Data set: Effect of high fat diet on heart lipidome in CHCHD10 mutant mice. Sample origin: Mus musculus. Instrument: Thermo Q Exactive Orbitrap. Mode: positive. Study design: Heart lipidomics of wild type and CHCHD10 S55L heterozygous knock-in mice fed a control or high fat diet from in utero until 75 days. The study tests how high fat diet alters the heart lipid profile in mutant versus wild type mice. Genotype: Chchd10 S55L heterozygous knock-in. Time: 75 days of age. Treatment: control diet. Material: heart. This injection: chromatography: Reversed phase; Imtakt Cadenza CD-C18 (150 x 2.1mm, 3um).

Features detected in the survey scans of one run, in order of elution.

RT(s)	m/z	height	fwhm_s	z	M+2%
1518	1127.0607	2.2e6	7	1	42
1518	966.8833	1.6e6	15	1	-
1518	972.8922	8.4e5	13	1	-
1518	850.8216	4.6e5	12	1	-
1518	739.0558	2.4e5	148	1	-
1519	946.8772	1.8e6	12	1	-
1519	971.8375	2.5e5	12	1	-
1522	920.8619	1.7e6	12	1	-
1522	992.8993	4.3e5	22	-	-
1522	806.5683	3.0e5	5	-	-
1522	813.6902	2.9e5	5	-	-
1523	675.6773	2.7e6	6	1	11
1523	680.6327	1.1e6	6	1	-
1523	1026.9947	8.1e5	6	1	35
1523	895.8506	5.4e5	15	-	-
1523	750.5592	4.3e5	166	1	-
1523	673.5891	4.0e5	6	1	-
1524	668.6338	8.2e5	6	1	-
1524	1012.9227	5.2e5	16	-	-
1524	858.8267	4.8e5	9	1	-
1524	386.3776	2.9e5	7	-	-
1526	986.9095	2.9e6	11	1	28
1526	832.8106	5.4e5	9	1	17
1526	617.5864	3.2e5	12	1	-
1526	873.8258	3.1e5	10	1	-
1526	974.9494	2.8e5	10	1	-
1527	916.8682	2.9e6	11	1	21
1527	591.5708	1.7e6	9	1	-
1527	921.8228	4.8e5	11	1	-
1527	948.9315	3.6e5	10	1	-
1527	619.6023	2.5e5	11	1	-
1528	869.7924	1.5e6	9	1	22
1528	895.8082	1.1e6	11	1	21
1528	847.8110	4.5e5	7	1	20
1528	991.8650	3.0e5	10	1	-
1529	565.5549	1.5e6	9	1	8
1529	965.8491	6.1e5	10	1	-
1529	1013.9274	3.2e5	17	-	-
1529	593.5856	3.0e5	10	1	-
1530	934.8785	4.6e6	9	1	25
